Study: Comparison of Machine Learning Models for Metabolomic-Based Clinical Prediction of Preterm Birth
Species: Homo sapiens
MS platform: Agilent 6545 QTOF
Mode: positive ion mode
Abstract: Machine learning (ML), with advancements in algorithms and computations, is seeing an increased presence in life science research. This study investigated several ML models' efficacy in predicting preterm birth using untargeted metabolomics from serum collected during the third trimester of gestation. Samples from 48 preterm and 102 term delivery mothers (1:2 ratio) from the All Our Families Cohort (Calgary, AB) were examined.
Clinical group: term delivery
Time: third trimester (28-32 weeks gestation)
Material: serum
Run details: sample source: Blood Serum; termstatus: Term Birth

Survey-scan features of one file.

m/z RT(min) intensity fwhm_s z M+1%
553.318 5.20 7.5e2 5 - -
269.135 5.20 2.3e3 8 - -
240.120 5.20 1.2e3 3 - -
209.078 5.20 5.5e2 7 - -
222.148 5.21 6.0e2 4 - -
135.044 5.21 1.5e3 3 - -
405.208 5.21 1.2e3 8 - -
263.125 5.21 5.3e2 10 - -
317.192 5.22 3.1e3 9 - -
107.513 5.22 9.2e2 3 - -
167.106 5.22 5.5e2 9 - -
135.080 5.22 5.4e2 7 - -
252.128 5.24 6.9e2 8 - -
217.107 5.24 5.9e2 3 - -
291.111 5.24 2.1e3 10 - -
316.172 5.25 1.4e3 5 - -
207.159 5.26 1.9e3 10 - -
299.181 5.26 1.1e3 7 - -
728.749 5.26 8.9e2 4 2 68
731.757 5.26 8.0e2 4 2 66
283.114 5.26 2.1e3 4 - -
123.057 5.27 1.4e3 12 - -
243.120 5.27 1.3e3 7 - -
222.110 5.27 8.2e2 3 - -
428.229 5.27 6.9e2 3 2 44
208.130 5.28 2.3e3 6 1 21
279.119 5.28 2.2e3 4 - -
297.130 5.29 2.9e3 4 1 14
321.130 5.29 1.6e3 11 - -
206.115 5.29 1.6e3 4 - -
497.308 5.29 7.7e2 7 - -
627.354 5.29 6.6e2 3 - -
231.157 5.29 3.5e3 3 1 13
386.240 5.29 1.2e3 5 1 25
144.061 5.30 1.0e3 3 - -
295.151 5.30 7.7e2 14 - -
261.109 5.31 2.6e3 4 1 16
331.171 5.32 7.5e2 11 - -
479.281 5.32 3.9e3 7 1 21
449.234 5.32 1.0e3 8 - -
186.149 5.32 7.8e2 7 - -
218.094 5.33 6.9e2 4 - -
450.241 5.34 6.2e2 4 - -
231.023 5.34 1.9e3 3 - -
245.114 5.34 1.6e3 4 - -
267.156 5.34 1.0e3 4 - -
327.176 5.34 8.6e2 5 - -
223.093 5.35 1.8e3 7 - -
325.124 5.37 3.0e3 3 1 13
281.134 5.37 9.8e2 8 - -
265.141 5.37 8.3e2 6 - -
163.073 5.37 7.0e2 3 - -
209.048 5.37 6.0e2 11 - -
275.088 5.39 6.2e2 3 - -
218.211 5.39 1.8e3 3 - -
285.130 5.40 2.3e3 4 1 15
215.065 5.40 1.1e3 10 - -
111.080 5.40 4.1e3 9 - -
207.099 5.41 2.2e3 5 - -
197.117 5.41 1.9e3 3 - -
272.185 5.41 1.7e3 3 1 14
223.130 5.41 1.3e3 4 - -
638.723 5.42 1.1e3 3 2 59
197.078 5.42 1.1e3 3 - -
619.749 5.42 1.0e3 3 2 69
523.307 5.43 2.2e3 7 - -
630.740 5.43 5.8e2 4 2 72
237.109 5.43 1.6e3 6 1 17
163.132 5.45 3.8e3 3 1 11
107.069 5.45 8.3e2 3 - -
145.017 5.45 6.0e2 3 - -
247.085 5.45 1.4e3 3 - -
425.299 5.46 2.6e3 3 1 20
373.181 5.46 1.5e3 4 - -
101.043 5.46 1.0e3 3 - -
493.260 5.46 6.6e2 7 - -
359.007 5.46 9.8e2 3 - -
241.104 5.46 7.3e2 5 - -
524.310 5.46 5.8e2 8 - -
223.169 5.47 2.0e3 4 1 17
279.119 5.47 1.6e3 8 - -
241.203 5.48 3.8e3 4 2 27
299.181 5.48 1.2e3 7 - -
391.034 5.48 7.8e2 3 - -
386.240 5.48 6.2e2 3 - -
227.161 5.48 6.1e2 4 - -
183.081 5.48 5.3e2 4 - -
287.146 5.48 4.0e3 3 1 13
608.376 5.48 5.6e2 5 - -
191.068 5.49 1.8e3 4 - -
182.190 5.49 9.1e2 3 - -
343.172 5.50 2.6e3 4 1 18
123.080 5.50 1.1e3 4 - -
273.168 5.50 3.6e3 3 1 12
233.075 5.50 1.5e3 3 - -
139.006 5.50 7.3e2 4 - -
268.084 5.50 7.0e2 4 - -
211.093 5.51 2.2e3 3 - -
134.546 5.51 2.1e3 3 - -
227.059 5.51 1.6e3 4 - -
214.143 5.51 9.6e2 3 - -
375.197 5.51 8.6e2 11 - -
171.101 5.51 8.3e2 4 - -
165.067 5.51 6.8e2 3 - -
253.140 5.51 3.7e3 3 1 11
227.125 5.51 2.8e3 4 1 10
567.333 5.51 1.4e3 7 - -
125.541 5.51 7.3e2 12 - -
208.086 5.51 6.7e2 2 - -
156.560 5.52 7.4e2 3 - -
223.094 5.53 1.4e3 5 - -
497.308 5.53 6.6e2 6 - -
215.127 5.54 1.3e3 4 - -
277.102 5.55 6.2e2 5 - -
233.138 5.55 5.7e2 3 - -
225.146 5.56 1.0e3 4 - -
208.034 5.57 9.6e2 3 - -
269.135 5.57 3.0e3 7 1 10
160.991 5.57 1.9e3 3 - -
202.017 5.58 1.2e3 3 - -
235.153 5.58 1.7e3 6 - -
101.060 5.58 1.4e3 7 - -
137.054 5.58 7.4e2 7 - -
283.150 5.59 2.3e3 4 1 16
197.115 5.59 1.5e3 5 - -
239.125 5.61 1.3e3 7 - -
267.119 5.61 1.3e3 12 - -
281.098 5.61 1.0e3 5 - -
351.110 5.61 6.4e2 3 - -
249.109 5.62 3.1e3 8 1 19
205.083 5.62 1.4e3 4 - -
237.109 5.62 1.2e3 5 - -
245.174 5.62 9.9e2 4 - -
208.130 5.62 8.2e2 5 - -
403.228 5.62 6.0e2 9 - -
99.080 5.62 2.7e3 4 - -
221.078 5.62 2.1e3 3 - -
345.187 5.62 1.3e3 9 - -
212.098 5.62 5.5e2 2 - -
232.114 5.62 5.3e2 2 - -
191.127 5.63 3.7e3 3 - -
465.199 5.63 1.5e3 3 - -
202.113 5.63 1.1e3 3 2 30
71.086 5.63 9.9e2 4 - -
86.517 5.63 6.5e2 6 - -
434.158 5.63 6.3e2 3 - -
109.101 5.63 5.6e2 6 - -
235.092 5.63 1.8e3 5 - -
188.000 5.63 1.4e3 4 - -
611.359 5.63 9.2e2 6 - -
482.189 5.63 8.8e2 3 - -
217.081 5.63 8.8e2 4 - -
238.142 5.63 7.8e2 4 - -
156.068 5.63 7.0e2 3 - -
247.087 5.63 6.5e2 2 - -
223.048 5.63 6.1e2 3 - -
112.991 5.63 5.7e2 6 - -
292.070 5.64 3.3e3 4 1 9
172.028 5.64 2.3e3 4 - -
161.065 5.64 1.5e3 5 2 17
117.091 5.64 8.5e2 4 - -
285.065 5.64 7.9e2 4 - -
218.087 5.64 6.7e2 3 - -
136.056 5.64 8.7e2 4 - -
311.145 5.64 6.9e2 10 - -
201.096 5.64 5.2e2 4 - -
186.221 5.65 1.1e3 4 - -
167.117 5.65 8.1e2 4 - -
303.119 5.66 5.9e2 4 - -
177.088 5.66 2.3e3 4 - -
184.206 5.66 8.4e2 4 - -
419.223 5.67 8.9e2 9 - -
234.112 5.67 9.0e2 4 - -
235.130 5.67 5.4e2 4 - -
142.122 5.68 6.3e2 6 - -
128.107 5.68 1.1e3 3 - -
150.055 5.68 5.8e2 3 - -
181.120 5.71 6.2e2 5 - -
239.161 5.71 1.0e3 9 - -
291.113 5.71 5.4e2 3 - -
207.158 5.72 1.6e3 4 - -
267.156 5.72 5.8e2 6 - -
192.065 5.73 1.0e3 3 - -
247.153 5.73 5.5e2 4 - -
263.125 5.74 6.2e2 23 - -
176.071 5.74 5.3e2 3 - -
463.249 5.75 1.0e3 8 - -
218.120 5.75 5.9e2 4 - -
151.070 5.76 1.5e3 3 - -
263.184 5.76 6.2e2 3 - -
253.140 5.76 1.4e3 6 - -
227.164 5.76 8.6e2 3 - -
135.117 5.76 7.9e2 4 - -
355.125 5.77 3.1e3 3 1 15
153.127 5.77 1.7e3 3 - -
301.117 5.77 1.2e3 3 - -
315.176 5.77 7.5e2 5 - -
142.064 5.77 5.5e2 3 - -
174.090 5.77 5.3e2 5 - -
98.984 5.78 1.6e3 4 - -
